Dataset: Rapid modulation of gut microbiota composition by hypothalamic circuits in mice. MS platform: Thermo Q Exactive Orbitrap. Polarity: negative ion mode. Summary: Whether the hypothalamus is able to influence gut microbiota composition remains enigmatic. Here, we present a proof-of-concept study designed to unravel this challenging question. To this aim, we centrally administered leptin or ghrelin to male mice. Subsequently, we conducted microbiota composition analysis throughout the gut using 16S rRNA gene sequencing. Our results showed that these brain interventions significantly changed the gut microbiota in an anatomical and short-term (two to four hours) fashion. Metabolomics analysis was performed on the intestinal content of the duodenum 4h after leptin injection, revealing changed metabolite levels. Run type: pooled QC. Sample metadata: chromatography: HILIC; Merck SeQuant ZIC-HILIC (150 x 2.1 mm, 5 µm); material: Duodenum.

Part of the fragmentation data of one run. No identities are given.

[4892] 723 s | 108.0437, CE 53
[61.9885, 353]|[63.9627, 743]|[75.0135, 637]|[77.0288, 1000]|[108.0443, 550]

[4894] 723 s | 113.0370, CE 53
[68.9959, 1000]|[91.9925, 42]

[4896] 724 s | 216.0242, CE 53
[61.9884, 1000]|[91.9915, 269]|[129.9515, 161]|[204.7943, 146]

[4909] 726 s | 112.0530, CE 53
[55.4849, 29]|[105.8324, 34]|[112.0532, 1000]

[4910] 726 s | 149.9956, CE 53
[50.9080, 787]|[74.0250, 983]|[77.0874, 833]|[104.0366, 1000]

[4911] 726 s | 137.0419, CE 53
[88.9744, 230]|[91.9917, 457]|[92.0484, 1000]|[119.0189, 441]|[137.0424, 522]

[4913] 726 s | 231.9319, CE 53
[91.9916, 427]|[99.9271, 1000]|[116.9940, 209]|[118.8697, 250]|[150.1260, 198]|[173.8040, 220]

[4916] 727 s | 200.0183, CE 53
[52.9596, 510]|[88.0410, 1000]|[91.9889, 682]|[91.9938, 580]|[132.0317, 919]

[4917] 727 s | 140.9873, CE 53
[54.2299, 789]|[56.1520, 899]|[63.9266, 770]|[65.4067, 1000]|[72.7743, 771]|[93.3588, 893]|[100.3684, 821]|[103.7442, 761]|[105.0156, 841]

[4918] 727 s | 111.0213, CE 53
[55.8496, 87]|[78.9594, 1000]|[111.0216, 172]

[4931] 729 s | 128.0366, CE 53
[71.0908, 61]|[82.0300, 94]|[91.9905, 76]|[111.9033, 82]|[128.0367, 1000]

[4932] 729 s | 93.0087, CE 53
[58.4701, 691]|[64.9631, 776]|[81.1189, 702]|[81.8235, 749]|[93.0103, 1000]

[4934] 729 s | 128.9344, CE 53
[59.0640, 433]|[80.2407, 531]|[84.0341, 471]|[84.9438, 1000]|[93.5763, 501]|[120.3618, 524]|[122.6914, 575]

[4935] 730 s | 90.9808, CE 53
[51.4331, 955]|[59.1805, 1000]|[60.4951, 998]

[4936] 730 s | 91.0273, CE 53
[60.0118, 819]|[73.1023, 887]|[76.6625, 1000]

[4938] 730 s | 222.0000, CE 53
[59.8968, 301]|[71.0140, 1000]|[194.9261, 345]|[220.2155, 375]

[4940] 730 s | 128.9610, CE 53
[57.9954, 327]|[58.0900, 347]|[84.9437, 1000]|[96.1206, 368]

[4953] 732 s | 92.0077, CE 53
[56.3169, 823]|[79.5356, 1000]

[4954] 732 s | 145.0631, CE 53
[58.0298, 500]|[66.0643, 361]|[80.0870, 455]|[91.9875, 444]|[91.9926, 1000]|[101.0732, 579]|[136.0318, 448]|[145.0626, 519]

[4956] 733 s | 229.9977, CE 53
[61.9883, 139]|[68.9958, 1000]|[69.9993, 234]|[84.0876, 93]|[133.1674, 93]

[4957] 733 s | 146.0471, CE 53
[61.9884, 694]|[62.2961, 655]|[82.4748, 631]|[91.9917, 1000]|[116.2209, 670]|[140.1543, 650]

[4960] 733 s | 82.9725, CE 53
[66.9597, 1000]|[67.0893, 376]

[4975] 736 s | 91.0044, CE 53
[50.5736, 791]|[54.1400, 1000]

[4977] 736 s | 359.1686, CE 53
[73.0407, 454]|[77.9823, 384]|[91.9903, 517]|[131.0842, 1000]|[144.1158, 837]|[201.1376, 965]|[252.8835, 469]|[261.2375, 484]|[356.1904, 393]|[359.1710, 559]

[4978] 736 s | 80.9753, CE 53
[50.7780, 1000]|[53.7692, 861]|[60.9119, 999]

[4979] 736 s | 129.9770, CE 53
[61.9884, 1000]|[88.0411, 75]

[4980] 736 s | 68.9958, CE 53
[53.0818, 818]|[57.2348, 762]|[57.5245, 1000]|[57.6768, 935]|[62.6967, 765]

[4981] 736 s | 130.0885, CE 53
[61.9884, 1000]|[88.0411, 91]|[91.9900, 60]|[115.0533, 52]|[130.0889, 92]

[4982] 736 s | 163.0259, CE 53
[51.1061, 264]|[59.0992, 208]|[70.3378, 225]|[82.7369, 279]|[86.1195, 256]|[91.9934, 1000]|[115.4689, 272]

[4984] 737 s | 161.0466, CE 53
[58.3594, 615]|[69.6931, 689]|[74.0148, 672]|[77.7986, 650]|[78.4543, 674]|[83.0776, 752]|[91.9926, 1000]
